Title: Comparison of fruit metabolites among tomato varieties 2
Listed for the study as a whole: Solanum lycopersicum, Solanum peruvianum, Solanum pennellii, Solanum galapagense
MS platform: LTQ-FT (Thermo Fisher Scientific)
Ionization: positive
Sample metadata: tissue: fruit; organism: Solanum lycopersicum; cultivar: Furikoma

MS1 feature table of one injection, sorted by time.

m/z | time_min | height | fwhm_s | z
1361.768 | 0.17 | 6.1e3 | 11 | -
376.042 | 0.20 | 3.5e4 | 13 | -
553.588 | 0.30 | 5.1e3 | 45 | -
1219.570 | 0.36 | 8.7e3 | 13 | -
607.255 | 0.36 | 3.5e3 | 16 | -
1118.689 | 0.36 | 2.9e3 | 13 | -
236.184 | 0.38 | 3.2e4 | 38 | -
553.925 | 0.38 | 5.7e3 | 11 | -
1103.665 | 0.38 | 4.8e3 | 14 | -
812.406 | 0.38 | 3.5e3 | 14 | -
1218.586 | 0.43 | 8.9e3 | 16 | -
1115.523 | 0.49 | 3.8e3 | 10 | -
312.001 | 0.59 | 4.8e3 | 64 | -
818.899 | 0.65 | 4.7e3 | 35 | -
376.034 | 0.67 | 6.3e3 | 18 | -
835.418 | 0.67 | 5.9e3 | 32 | -
1219.568 | 0.67 | 5.6e3 | 8 | -
607.251 | 0.70 | 2.4e3 | 11 | -
625.279 | 0.73 | 7.7e3 | 27 | -
612.292 | 0.73 | 7.3e3 | 83 | -
1123.645 | 0.73 | 6.0e3 | 8 | 1
1217.508 | 0.73 | 4.3e3 | 32 | -
313.000 | 0.76 | 1.4e4 | 43 | -
578.314 | 0.76 | 7.6e3 | 22 | -
1102.667 | 0.76 | 7.1e3 | 19 | -
821.410 | 0.76 | 6.7e3 | 14 | -
1360.774 | 0.76 | 6.4e3 | 30 | -
610.316 | 0.78 | 4.4e3 | 30 | -
830.396 | 0.81 | 9.0e3 | 34 | -
558.923 | 0.81 | 8.6e3 | 19 | -
379.040 | 0.81 | 6.3e3 | 57 | -
811.455 | 0.81 | 4.3e3 | 24 | -
235.225 | 0.81 | 3.3e3 | 19 | -
834.416 | 0.84 | 1.6e4 | 61 | -
818.393 | 0.84 | 4.6e3 | 30 | -
540.614 | 0.91 | 3.4e4 | 19 | 3
311.992 | 0.91 | 2.2e4 | 54 | -
269.949 | 0.91 | 1.9e4 | 33 | -
553.253 | 0.91 | 8.3e3 | 22 | -
810.470 | 0.91 | 6.9e3 | 30 | -
267.948 | 0.91 | 5.1e3 | 19 | -
610.244 | 0.91 | 4.3e3 | 49 | -
553.265 | 0.94 | 3.2e4 | 51 | 3
265.951 | 0.97 | 8.1e3 | 24 | -
307.991 | 0.97 | 5.0e3 | 11 | -
1123.641 | 0.97 | 4.8e3 | 13 | -
609.223 | 0.97 | 4.1e3 | 25 | -
1495.785 | 1.15 | 5.1e3 | 22 | -
810.972 | 1.15 | 3.8e3 | 19 | -
1218.511 | 1.15 | 3.5e3 | 13 | -
312.003 | 1.23 | 3.3e3 | 27 | -
380.034 | 1.26 | 1.4e4 | 32 | -
307.991 | 1.26 | 3.8e3 | 35 | -
811.457 | 1.26 | 3.0e3 | 11 | -
830.395 | 1.39 | 7.6e3 | 11 | -
267.948 | 1.39 | 4.4e3 | 43 | -
830.399 | 1.50 | 9.6e3 | 25 | -
819.925 | 1.50 | 5.5e3 | 21 | -
570.316 | 1.50 | 3.9e3 | 33 | -
380.035 | 1.52 | 1.1e4 | 14 | -
236.184 | 1.55 | 2.8e4 | 19 | -
415.450 | 1.55 | 7.4e3 | 43 | -
377.044 | 1.55 | 6.9e3 | 8 | -
558.588 | 1.58 | 6.0e3 | 9 | -
1217.509 | 1.58 | 4.9e3 | 88 | -
553.600 | 1.63 | 3.5e4 | 35 | -
553.934 | 1.63 | 1.2e4 | 46 | -
810.469 | 1.63 | 1.2e4 | 11 | -
1495.784 | 1.63 | 8.4e3 | 29 | -
553.588 | 1.63 | 5.7e3 | 19 | -
380.033 | 1.68 | 1.3e4 | 10 | -
1114.560 | 1.68 | 1.2e4 | 19 | 2
607.266 | 1.68 | 1.2e4 | 8 | 1
378.031 | 1.68 | 7.6e3 | 33 | -
1123.640 | 1.68 | 5.6e3 | 29 | -
810.846 | 1.68 | 4.6e3 | 16 | -
810.436 | 1.71 | 2.4e4 | 40 | -
611.278 | 1.71 | 9.7e3 | 73 | -
625.279 | 1.71 | 9.3e3 | 6 | -
1360.769 | 1.71 | 7.3e3 | 18 | -
547.940 | 1.71 | 5.3e3 | 21 | 3
307.994 | 1.76 | 9.4e3 | 11 | -
235.184 | 1.79 | 5.0e3 | 8 | -
641.274 | 1.81 | 4.6e3 | 16 | -
236.185 | 1.84 | 2.9e4 | 27 | -
1115.567 | 1.84 | 7.2e3 | 64 | -
1119.736 | 1.84 | 7.2e3 | 18 | -
821.411 | 1.84 | 6.6e3 | 46 | -
818.899 | 1.98 | 3.0e3 | 11 | -
558.589 | 2.00 | 4.9e3 | 16 | -
1124.644 | 2.00 | 3.0e3 | 15 | -
812.430 | 2.06 | 1.8e4 | 18 | -
610.316 | 2.06 | 2.9e3 | 10 | -
1123.642 | 2.11 | 4.2e3 | 13 | -
810.847 | 2.11 | 3.9e3 | 13 | -
267.947 | 2.11 | 3.1e3 | 13 | -
309.006 | 2.14 | 3.5e4 | 14 | -
818.426 | 2.14 | 3.4e4 | 14 | -
610.262 | 2.14 | 7.4e3 | 10 | -
607.272 | 2.14 | 7.2e3 | 14 | -
313.001 | 2.14 | 6.8e3 | 14 | -
1219.588 | 2.14 | 4.1e3 | 13 | -
1103.727 | 2.16 | 6.2e3 | 14 | -
553.604 | 2.22 | 1.9e4 | 21 | -
570.328 | 2.27 | 3.6e4 | 14 | 2
540.615 | 2.27 | 3.4e4 | 6 | 3
269.948 | 2.27 | 2.1e4 | 48 | -
834.415 | 2.27 | 1.8e4 | 48 | -
415.199 | 2.27 | 1.5e4 | 6 | -
377.043 | 2.27 | 1.1e4 | 46 | -
1140.665 | 2.27 | 8.8e3 | 50 | -
310.998 | 2.27 | 7.8e3 | 19 | -
1361.773 | 2.27 | 7.7e3 | 35 | -
553.935 | 2.32 | 7.1e3 | 22 | -
837.378 | 2.38 | 7.1e3 | 13 | -
1125.694 | 2.38 | 6.6e3 | 29 | -
235.175 | 2.38 | 2.6e3 | 26 | -
1124.591 | 2.38 | 2.4e3 | 18 | -
380.033 | 2.40 | 1.1e4 | 18 | -
821.913 | 2.43 | 7.7e3 | 13 | -
843.460 | 2.43 | 4.9e3 | 27 | -
611.299 | 2.43 | 4.8e3 | 11 | -
608.269 | 2.48 | 4.1e3 | 13 | -
609.115 | 2.51 | 2.5e3 | 14 | -
553.932 | 2.54 | 1.1e4 | 21 | -
376.035 | 2.54 | 5.6e3 | 5 | -
579.272 | 2.54 | 5.3e3 | 22 | -
610.244 | 2.54 | 4.6e3 | 14 | -
378.040 | 2.54 | 2.7e3 | 11 | -
811.454 | 2.59 | 5.2e3 | 16 | -
236.181 | 2.59 | 2.7e3 | 37 | -
1218.510 | 2.59 | 2.2e3 | 13 | -
553.253 | 2.62 | 5.0e3 | 30 | -
819.920 | 2.62 | 4.3e3 | 16 | -
309.987 | 2.62 | 3.3e3 | 64 | -
810.436 | 2.65 | 2.5e4 | 13 | -
1124.690 | 2.65 | 1.9e4 | 135 | -
380.034 | 2.65 | 1.3e4 | 51 | -
313.993 | 2.65 | 1.0e4 | 63 | -
1219.577 | 2.65 | 7.0e3 | 32 | -
810.846 | 2.65 | 6.9e3 | 26 | -
818.395 | 2.65 | 5.6e3 | 19 | -
1123.644 | 2.65 | 4.9e3 | 42 | -
235.174 | 2.65 | 2.8e3 | 11 | -
236.184 | 2.67 | 2.7e4 | 40 | -
312.999 | 2.67 | 1.1e4 | 27 | -
1119.735 | 2.67 | 9.1e3 | 72 | -
1101.663 | 2.67 | 9.0e3 | 14 | -
415.450 | 2.67 | 5.6e3 | 14 | -
578.311 | 2.67 | 4.3e3 | 18 | -
268.955 | 2.67 | 4.3e3 | 19 | -
1115.067 | 2.70 | 1.4e4 | 38 | -
821.905 | 2.70 | 6.3e3 | 8 | -
558.588 | 2.70 | 6.1e3 | 34 | -
641.273 | 2.70 | 5.7e3 | 21 | -
812.404 | 2.70 | 3.0e3 | 11 | -
376.034 | 2.78 | 5.0e3 | 14 | -
265.957 | 2.78 | 3.8e3 | 8 | -
810.971 | 2.80 | 3.2e3 | 23 | -
811.903 | 2.86 | 1.1e4 | 18 | -
415.449 | 2.86 | 8.3e3 | 6 | -
553.265 | 2.88 | 2.3e4 | 29 | -
379.040 | 2.88 | 8.0e3 | 29 | -
558.922 | 2.88 | 6.9e3 | 8 | -
553.588 | 2.88 | 5.6e3 | 14 | -
608.271 | 2.88 | 3.2e3 | 18 | -
308.014 | 2.88 | 3.0e3 | 13 | -
610.297 | 2.91 | 1.5e4 | 13 | -
1125.694 | 2.91 | 6.9e3 | 99 | -
1217.511 | 2.91 | 4.3e3 | 35 | 1
307.967 | 2.91 | 2.7e3 | 16 | -
830.397 | 2.94 | 7.6e3 | 51 | -
223.386 | 2.96 | 4.9e3 | 14 | -
579.272 | 2.96 | 3.6e3 | 7 | -
1217.582 | 3.02 | 1.1e4 | 8 | -
553.583 | 3.02 | 2.7e3 | 19 | -
1115.077 | 3.07 | 7.4e3 | 11 | -
376.035 | 3.07 | 6.0e3 | 14 | -
821.915 | 3.07 | 5.6e3 | 24 | -
265.956 | 3.13 | 2.8e4 | 15 | -
267.953 | 3.13 | 2.7e4 | 13 | -
1115.572 | 3.15 | 5.1e3 | 16 | -
834.921 | 3.18 | 7.6e3 | 16 | 2
1361.793 | 3.18 | 4.3e3 | 13 | -
558.588 | 3.21 | 8.5e3 | 29 | -
265.951 | 3.21 | 5.5e3 | 16 | -
610.245 | 3.21 | 5.0e3 | 53 | -
818.899 | 3.21 | 3.5e3 | 39 | -
1217.566 | 3.34 | 1.9e4 | 48 | -
558.923 | 3.34 | 8.6e3 | 34 | -
1361.273 | 3.34 | 8.4e3 | 54 | -
1115.016 | 3.34 | 4.0e3 | 11 | -
610.224 | 3.34 | 2.7e3 | 14 | -
236.184 | 3.37 | 2.6e4 | 10 | -
415.450 | 3.37 | 9.0e3 | 41 | -
235.183 | 3.39 | 1.7e4 | 8 | -
1114.555 | 3.39 | 9.7e3 | 18 | 2
266.958 | 3.39 | 5.3e3 | 21 | -
1123.641 | 3.39 | 5.3e3 | 54 | -
309.000 | 3.39 | 3.1e3 | 11 | -
